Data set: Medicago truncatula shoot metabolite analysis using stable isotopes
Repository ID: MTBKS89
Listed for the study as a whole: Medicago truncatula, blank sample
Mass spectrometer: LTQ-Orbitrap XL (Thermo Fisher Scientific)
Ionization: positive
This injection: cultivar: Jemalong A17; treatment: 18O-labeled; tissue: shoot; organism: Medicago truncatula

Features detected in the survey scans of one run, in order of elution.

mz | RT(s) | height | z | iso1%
345.132 | 1177 | 1.6e5 | 1 | 15
203.057 | 1177 | 1.3e5 | - | -
308.153 | 1177 | 1.2e5 | - | -
402.223 | 1179 | 4.7e5 | 1 | 17
400.218 | 1179 | 3.1e5 | - | -
228.065 | 1179 | 2.2e5 | - | -
367.139 | 1179 | 1.8e5 | - | -
417.176 | 1179 | 1.6e5 | - | -
309.118 | 1179 | 1.6e5 | - | -
439.158 | 1179 | 1.4e5 | - | -
295.103 | 1179 | 1.3e5 | - | -
407.178 | 1179 | 1.3e5 | - | -
230.103 | 1181 | 5.0e5 | 1 | 10
437.191 | 1181 | 3.3e5 | 1 | 19
461.177 | 1181 | 3.2e5 | 1 | 19
402.234 | 1181 | 1.2e5 | - | -
459.173 | 1181 | 1.2e5 | - | -
439.149 | 1183 | 4.7e5 | 1 | 27
260.567 | 1183 | 1.1e5 | - | -
456.245 | 1185 | 5.0e5 | 1 | 17
693.314 | 1185 | 4.8e5 | - | -
691.310 | 1185 | 3.8e5 | 1 | 30
439.218 | 1185 | 2.6e5 | 1 | 22
461.200 | 1185 | 2.5e5 | - | -
245.186 | 1185 | 2.5e5 | - | -
291.087 | 1185 | 2.0e5 | 1 | 10
289.082 | 1185 | 1.8e5 | 1 | 19
484.276 | 1185 | 1.3e5 | - | -
404.156 | 1187 | 2.7e5 | 1 | 15
316.139 | 1187 | 1.5e5 | - | -
329.075 | 1187 | 1.5e5 | - | -
408.237 | 1187 | 1.3e5 | 1 | 28
415.208 | 1188 | 6.3e5 | 1 | 18
395.230 | 1188 | 5.4e5 | 1 | 23
408.248 | 1188 | 5.4e5 | 1 | 25
231.173 | 1188 | 5.1e5 | 1 | 14
237.606 | 1188 | 4.9e5 | 2 | 21
440.288 | 1188 | 4.7e5 | 1 | 22
438.284 | 1188 | 3.1e5 | 1 | 20
806.480 | 1188 | 3.0e5 | - | -
393.226 | 1188 | 3.0e5 | 1 | 20
804.476 | 1188 | 2.8e5 | - | -
236.603 | 1188 | 2.8e5 | 2 | 23
209.154 | 1188 | 2.6e5 | - | -
413.203 | 1188 | 2.0e5 | - | -
809.432 | 1188 | 1.9e5 | - | -
811.436 | 1188 | 1.9e5 | - | -
226.098 | 1188 | 1.9e5 | - | -
479.183 | 1188 | 1.6e5 | - | -
217.092 | 1188 | 1.5e5 | - | -
229.169 | 1188 | 1.2e5 | - | -
153.116 | 1188 | 1.1e5 | - | -
420.764 | 1190 | 4.7e5 | 2 | 39
456.233 | 1190 | 4.6e5 | 1 | 21
351.158 | 1190 | 2.9e5 | 1 | 17
421.766 | 1190 | 2.6e5 | 2 | 40
734.384 | 1190 | 1.8e5 | - | -
461.189 | 1190 | 1.7e5 | 1 | 22
349.153 | 1190 | 1.5e5 | 1 | 25
739.340 | 1190 | 1.5e5 | - | -
386.195 | 1190 | 1.1e5 | - | -
201.558 | 1192 | 3.8e5 | 2 | 16
231.050 | 1192 | 2.1e5 | - | -
305.124 | 1192 | 2.1e5 | - | -
349.163 | 1192 | 1.7e5 | - | -
371.145 | 1192 | 1.3e5 | - | -
190.050 | 1192 | 1.0e5 | - | -
413.192 | 1194 | 6.8e5 | 1 | 22
415.197 | 1194 | 5.5e5 | 1 | 23
209.143 | 1194 | 3.8e5 | 1 | 12
227.153 | 1194 | 3.3e5 | - | -
211.147 | 1194 | 3.2e5 | 1 | 15
235.596 | 1194 | 3.0e5 | 2 | 18
236.598 | 1194 | 2.3e5 | 2 | 21
411.188 | 1194 | 2.2e5 | - | -
436.268 | 1194 | 1.9e5 | 1 | 23
107.086 | 1194 | 1.7e5 | - | -
438.273 | 1194 | 1.4e5 | 1 | 24
387.202 | 1194 | 1.3e5 | - | -
408.223 | 1194 | 1.3e5 | - | -
443.238 | 1194 | 1.2e5 | - | -
482.190 | 1196 | 1.5e5 | 1 | 18
419.123 | 1198 | 1.4e5 | - | -
355.164 | 1198 | 1.2e5 | - | -
331.079 | 1200 | 4.5e5 | 1 | 15
224.092 | 1200 | 3.5e5 | - | -
443.226 | 1200 | 1.6e5 | - | -
457.253 | 1200 | 1.6e5 | - | -
194.539 | 1200 | 1.4e5 | 2 | 12
348.148 | 1202 | 1.1e5 | - | -
432.281 | 1204 | 1.7e5 | - | -
383.109 | 1204 | 1.4e5 | - | -
199.074 | 1204 | 1.2e5 | - | -
347.168 | 1207 | 3.2e5 | - | -
371.196 | 1207 | 2.1e5 | 1 | 22
370.244 | 1207 | 1.8e5 | - | -
227.128 | 1207 | 1.5e5 | - | -
293.079 | 1209 | 2.0e5 | - | -
367.139 | 1209 | 1.9e5 | - | -
291.075 | 1209 | 1.7e5 | - | -
289.071 | 1209 | 1.4e5 | - | -
707.294 | 1209 | 1.4e5 | 1 | 46
455.133 | 1209 | 1.1e5 | - | -
213.162 | 1211 | 2.3e5 | - | -
375.215 | 1211 | 1.3e5 | - | -
211.158 | 1211 | 1.3e5 | - | -
231.173 | 1211 | 1.3e5 | - | -
345.116 | 1213 | 3.7e5 | 1 | 18
249.061 | 1213 | 3.2e5 | - | -
233.177 | 1213 | 1.4e5 | - | -
463.179 | 1213 | 1.3e5 | 1 | 16
237.605 | 1213 | 1.1e5 | - | -
555.196 | 1213 | 1.1e5 | - | -
236.603 | 1213 | 1.1e5 | - | -
495.210 | 1216 | 1.8e5 | - | -
567.160 | 1216 | 1.2e5 | - | -
609.134 | 1218 | 7.0e5 | 1 | 29
514.252 | 1218 | 3.8e5 | 1 | 28
613.143 | 1218 | 2.5e5 | 1 | 31
396.237 | 1218 | 1.9e5 | - | -
373.161 | 1218 | 1.8e5 | 1 | 17
519.208 | 1218 | 1.7e5 | - | -
512.248 | 1218 | 1.4e5 | - | -
368.206 | 1218 | 1.4e5 | - | -
521.212 | 1218 | 1.4e5 | - | -
607.130 | 1218 | 1.2e5 | - | -
193.148 | 1218 | 1.1e5 | - | -
370.171 | 1220 | 6.5e5 | 1 | 16
406.208 | 1220 | 4.9e5 | 1 | 21
209.117 | 1220 | 3.4e5 | - | -
177.112 | 1220 | 2.9e5 | - | -
411.163 | 1220 | 2.8e5 | 1 | 20
353.145 | 1220 | 2.5e5 | 1 | 16
216.563 | 1220 | 2.2e5 | 2 | 16
497.191 | 1220 | 1.4e5 | 1 | 23
214.068 | 1220 | 1.1e5 | - | -
375.127 | 1222 | 5.3e5 | 1 | 15
348.148 | 1222 | 3.8e5 | 1 | 24
444.245 | 1222 | 3.5e5 | - | -
372.176 | 1222 | 2.1e5 | - | -
449.200 | 1222 | 1.5e5 | - | -
427.218 | 1222 | 1.5e5 | - | -
265.165 | 1222 | 1.4e5 | - | -
309.118 | 1222 | 1.1e5 | - | -
456.214 | 1224 | 4.5e5 | 1 | 27
391.210 | 1226 | 1.8e5 | 1 | 20
393.215 | 1226 | 1.3e5 | - | -
417.174 | 1228 | 4.8e5 | 1 | 19
249.061 | 1228 | 3.0e5 | - | -
377.181 | 1228 | 2.6e5 | 1 | 20
129.128 | 1228 | 2.3e5 | - | -
217.073 | 1228 | 2.1e5 | - | -
412.218 | 1228 | 1.7e5 | - | -
359.171 | 1228 | 1.2e5 | - | -
300.133 | 1230 | 5.9e5 | - | -
583.294 | 1230 | 3.9e5 | - | -
169.062 | 1230 | 3.4e5 | 2 | 12
160.057 | 1230 | 3.0e5 | - | -
365.112 | 1230 | 2.3e5 | 1 | 15
319.116 | 1230 | 1.4e5 | - | -
311.195 | 1232 | 3.9e5 | 1 | 13
149.142 | 1232 | 3.0e5 | - | -
395.095 | 1232 | 2.8e5 | 1 | 13
333.177 | 1232 | 1.8e5 | 1 | 14
456.222 | 1232 | 1.7e5 | - | -
153.116 | 1232 | 1.6e5 | - | -
333.166 | 1232 | 1.2e5 | - | -
461.177 | 1232 | 1.2e5 | - | -
759.284 | 1232 | 1.1e5 | - | -
443.298 | 1234 | 1.7e5 | - | -
534.248 | 1234 | 1.1e5 | 1 | 37
363.179 | 1237 | 2.3e5 | - | -
238.071 | 1237 | 2.2e5 | 1 | 28
398.203 | 1237 | 1.7e5 | - | -
363.165 | 1237 | 1.5e5 | - | -
361.175 | 1237 | 1.2e5 | - | -
369.168 | 1239 | 4.6e5 | - | -
371.172 | 1239 | 3.7e5 | - | -
347.149 | 1239 | 3.4e5 | 1 | 22
412.201 | 1239 | 2.8e5 | 1 | 20
391.150 | 1239 | 2.4e5 | - | -
393.154 | 1239 | 1.9e5 | - | -
367.164 | 1239 | 1.6e5 | 1 | 20
345.145 | 1239 | 1.6e5 | - | -
476.307 | 1239 | 1.3e5 | - | -
443.226 | 1239 | 1.3e5 | 1 | 23
414.226 | 1239 | 1.1e5 | - | -
456.233 | 1239 | 1.1e5 | - | -
469.137 | 1239 | 1.0e5 | - | -
536.227 | 1241 | 2.5e5 | 1 | 31
538.206 | 1241 | 2.0e5 | - | -
502.211 | 1241 | 2.0e5 | 1 | 21
540.210 | 1241 | 1.3e5 | - | -
614.255 | 1243 | 2.0e5 | 1 | 31
379.160 | 1243 | 1.8e5 | - | -
353.148 | 1243 | 1.4e5 | - | -
624.258 | 1243 | 1.4e5 | - | -
323.098 | 1243 | 1.3e5 | - | -
417.165 | 1243 | 1.2e5 | - | -
393.226 | 1245 | 2.8e5 | - | -
395.230 | 1245 | 2.0e5 | 1 | 20
391.222 | 1245 | 1.3e5 | - | -
419.153 | 1245 | 1.1e5 | - | -
372.129 | 1245 | 1.1e5 | - | -
315.086 | 1247 | 1.6e5 | - | -
193.578 | 1249 | 2.7e5 | - | -
127.112 | 1249 | 2.1e5 | - | -
381.196 | 1249 | 1.8e5 | - | -
109.101 | 1249 | 1.5e5 | - | -
334.128 | 1249 | 1.4e5 | - | -
541.158 | 1249 | 1.1e5 | 1 | 35
651.284 | 1251 | 1.6e5 | 1 | 28
342.108 | 1253 | 7.2e5 | 2 | 32
305.123 | 1253 | 6.4e5 | 1 | 15
667.243 | 1253 | 6.1e5 | 1 | 27
231.050 | 1253 | 5.5e5 | 1 | 10
351.158 | 1253 | 4.9e5 | - | -
369.168 | 1253 | 3.5e5 | 1 | 18
645.261 | 1253 | 3.4e5 | 1 | 27
371.173 | 1253 | 2.9e5 | 1 | 18
287.113 | 1253 | 2.7e5 | 1 | 14
349.153 | 1253 | 2.6e5 | - | -
503.171 | 1253 | 2.5e5 | - | -
127.039 | 1253 | 2.4e5 | - | -
343.110 | 1253 | 2.0e5 | 2 | 26
683.208 | 1253 | 2.0e5 | 1 | 27
361.081 | 1253 | 1.9e5 | 1 | 16
407.087 | 1253 | 1.5e5 | - | -
553.177 | 1253 | 1.3e5 | - | -
367.164 | 1253 | 1.3e5 | - | -
386.195 | 1253 | 1.2e5 | - | -
181.044 | 1253 | 1.2e5 | - | -
355.153 | 1253 | 1.1e5 | 1 | 18
388.199 | 1253 | 1.0e5 | - | -
190.049 | 1255 | 3.9e5 | 2 | 15
1013.426 | 1255 | 3.3e5 | 1 | 57
1011.422 | 1255 | 2.2e5 | - | -
368.192 | 1255 | 1.5e5 | - | -
361.090 | 1255 | 1.4e5 | - | -
202.560 | 1255 | 1.4e5 | - | -
571.188 | 1255 | 1.3e5 | - | -
525.188 | 1255 | 1.1e5 | - | -
683.282 | 1257 | 2.9e5 | 1 | 31
391.210 | 1257 | 2.7e5 | 1 | 20
385.640 | 1257 | 2.6e5 | 2 | 35
713.281 | 1257 | 2.0e5 | 1 | 37
386.642 | 1257 | 1.8e5 | 2 | 31
393.215 | 1257 | 1.8e5 | 1 | 19
711.277 | 1257 | 1.6e5 | - | -
526.190 | 1257 | 1.4e5 | - | -
709.310 | 1257 | 1.3e5 | - | -
708.326 | 1257 | 1.1e5 | - | -
229.157 | 1257 | 1.1e5 | - | -
384.638 | 1258 | 1.6e5 | 2 | 28
518.228 | 1261 | 4.1e5 | 1 | 31
516.223 | 1261 | 1.2e5 | - | -
360.129 | 1263 | 1.7e5 | - | -
569.321 | 1263 | 1.7e5 | 2 | 69
550.250 | 1263 | 1.6e5 | - | -
324.202 | 1265 | 3.6e5 | - | -
449.143 | 1265 | 2.7e5 | - | -
501.152 | 1265 | 2.3e5 | 1 | 32
481.158 | 1265 | 2.2e5 | - | -
218.103 | 1265 | 2.0e5 | - | -
193.578 | 1265 | 1.7e5 | - | -
499.148 | 1265 | 1.6e5 | - | -
127.112 | 1265 | 1.6e5 | - | -
447.139 | 1265 | 1.6e5 | - | -
479.154 | 1265 | 1.3e5 | - | -
505.123 | 1265 | 1.2e5 | - | -
109.101 | 1265 | 1.2e5 | - | -
359.136 | 1267 | 1.2e5 | - | -
357.132 | 1267 | 1.1e5 | - | -
279.171 | 1269 | 2.0e5 | - | -
378.140 | 1269 | 1.9e5 | - | -
326.181 | 1269 | 1.4e5 | - | -
383.095 | 1269 | 1.3e5 | - | -
477.211 | 1272 | 6.6e5 | 1 | 24
475.207 | 1272 | 2.4e5 | - | -
494.238 | 1272 | 1.8e5 | 1 | 25
499.193 | 1272 | 1.5e5 | - | -
501.197 | 1272 | 1.4e5 | 1 | 15
211.147 | 1272 | 1.4e5 | - | -
209.143 | 1272 | 1.2e5 | - | -
439.207 | 1274 | 1.9e5 | 1 | 20
425.191 | 1274 | 1.7e5 | - | -
413.195 | 1274 | 1.4e5 | - | -
389.195 | 1276 | 7.2e5 | 1 | 21
397.185 | 1276 | 3.9e5 | 1 | 16
461.189 | 1276 | 3.3e5 | 1 | 21
387.191 | 1276 | 2.7e5 | 1 | 22
721.321 | 1276 | 1.9e5 | 1 | 36
395.180 | 1276 | 1.7e5 | 1 | 17
438.216 | 1276 | 1.6e5 | - | -
377.170 | 1276 | 1.5e5 | - | -
391.211 | 1276 | 1.4e5 | - | -
415.225 | 1276 | 1.4e5 | - | -
419.167 | 1276 | 1.3e5 | - | -
681.287 | 1276 | 1.1e5 | - | -
719.317 | 1276 | 1.1e5 | 1 | 40
683.291 | 1278 | 1.6e5 | - | -
389.143 | 1280 | 7.1e5 | 1 | 14
812.377 | 1280 | 4.3e5 | 1 | 35
293.087 | 1280 | 2.6e5 | - | -
311.098 | 1280 | 2.3e5 | - | -
810.373 | 1280 | 2.2e5 | 1 | 40
412.219 | 1280 | 2.1e5 | - | -
275.077 | 1280 | 1.7e5 | - | -
209.154 | 1281 | 6.4e5 | 1 | 11
500.205 | 1281 | 5.9e5 | 2 | 60
459.212 | 1281 | 3.8e5 | 1 | 22
524.285 | 1281 | 3.6e5 | 1 | 31
972.469 | 1281 | 3.4e5 | 1 | 44
739.315 | 1281 | 3.2e5 | 2 | 89
477.223 | 1281 | 3.0e5 | 1 | 24
153.116 | 1281 | 2.4e5 | 1 | 15
258.088 | 1281 | 2.1e5 | 2 | 32
738.313 | 1281 | 2.1e5 | 2 | 88
169.148 | 1281 | 2.0e5 | - | -
977.424 | 1281 | 1.9e5 | - | -
492.245 | 1281 | 1.7e5 | 1 | 34
108.720 | 1281 | 1.6e5 | - | -
519.186 | 1281 | 1.6e5 | - | -
525.195 | 1281 | 1.6e5 | 1 | 32
519.179 | 1281 | 1.6e5 | 1 | 31
441.201 | 1281 | 1.5e5 | 1 | 27
108.498 | 1281 | 1.4e5 | - | -
279.604 | 1281 | 1.4e5 | 2 | 24
737.310 | 1281 | 1.3e5 | - | -
979.929 | 1281 | 1.3e5 | - | -
517.174 | 1281 | 1.2e5 | 1 | 24
233.177 | 1281 | 1.2e5 | - | -
193.148 | 1281 | 1.1e5 | - | -
978.926 | 1281 | 1.1e5 | - | -
497.199 | 1281 | 1.1e5 | - | -
175.148 | 1281 | 1.1e5 | - | -
517.182 | 1281 | 1.1e5 | 1 | 26
329.069 | 1283 | 2.8e5 | 1 | 11
280.606 | 1284 | 2.4e5 | 2 | 21
301.165 | 1286 | 2.1e5 | - | -
359.120 | 1286 | 1.1e5 | - | -
832.385 | 1286 | 1.1e5 | - | -
398.203 | 1286 | 1.1e5 | 1 | 18
357.116 | 1288 | 5.7e5 | - | -
435.164 | 1288 | 1.6e5 | - | -
452.191 | 1288 | 1.3e5 | - | -
363.165 | 1288 | 1.0e5 | 1 | 19
218.103 | 1290 | 4.7e5 | 1 | 9
538.231 | 1290 | 1.1e5 | - | -
374.229 | 1292 | 6.7e5 | 1 | 18
527.154 | 1292 | 1.9e5 | 1 | 22
417.162 | 1294 | 5.6e5 | 1 | 20
218.069 | 1294 | 5.0e5 | 2 | 18
576.266 | 1294 | 4.1e5 | 1 | 26
412.207 | 1294 | 3.4e5 | 1 | 20
231.050 | 1294 | 3.1e5 | 1 | 11
559.239 | 1294 | 2.5e5 | - | -
393.176 | 1294 | 2.1e5 | 1 | 16
217.067 | 1294 | 2.1e5 | - | -
375.165 | 1294 | 1.9e5 | - | -
581.221 | 1294 | 1.8e5 | - | -
105.018 | 1294 | 1.6e5 | - | -
359.159 | 1294 | 1.6e5 | - | -
442.242 | 1294 | 1.6e5 | - | -
319.610 | 1294 | 1.5e5 | - | -
435.132 | 1294 | 1.5e5 | - | -
109.101 | 1294 | 1.2e5 | - | -
127.039 | 1294 | 1.2e5 | - | -
129.116 | 1294 | 1.1e5 | - | -
274.069 | 1298 | 4.6e5 | 1 | 11
187.044 | 1298 | 1.7e5 | - | -
104.034 | 1298 | 1.3e5 | - | -
317.123 | 1298 | 1.1e5 | - | -
477.211 | 1301 | 5.1e5 | 1 | 21
475.207 | 1301 | 1.6e5 | 1 | 23
499.193 | 1301 | 1.5e5 | - | -
501.197 | 1301 | 1.2e5 | 1 | 22
281.150 | 1301 | 1.1e5 | - | -
211.542 | 1303 | 6.4e5 | 2 | 18
365.085 | 1303 | 6.1e5 | 1 | 17
362.076 | 1303 | 1.6e5 | - | -
200.034 | 1303 | 1.3e5 | - | -
427.055 | 1303 | 1.2e5 | - | -
209.143 | 1303 | 1.2e5 | - | -
494.238 | 1303 | 1.2e5 | 1 | 22
316.568 | 1303 | 1.1e5 | - | -
630.300 | 1304 | 4.6e5 | 1 | 29
628.296 | 1304 | 3.6e5 | 1 | 31
471.270 | 1304 | 3.2e5 | 1 | 23
461.216 | 1304 | 2.1e5 | - | -
500.196 | 1304 | 1.7e5 | - | -
556.261 | 1304 | 1.6e5 | - | -
521.224 | 1304 | 1.3e5 | - | -
643.182 | 1304 | 1.2e5 | - | -
626.292 | 1304 | 1.2e5 | - | -
635.256 | 1304 | 1.2e5 | - | -
479.227 | 1304 | 1.1e5 | - | -
691.299 | 1307 | 4.6e5 | 1 | 34
349.150 | 1307 | 3.2e5 | 1 | 19
689.295 | 1307 | 2.8e5 | 1 | 40
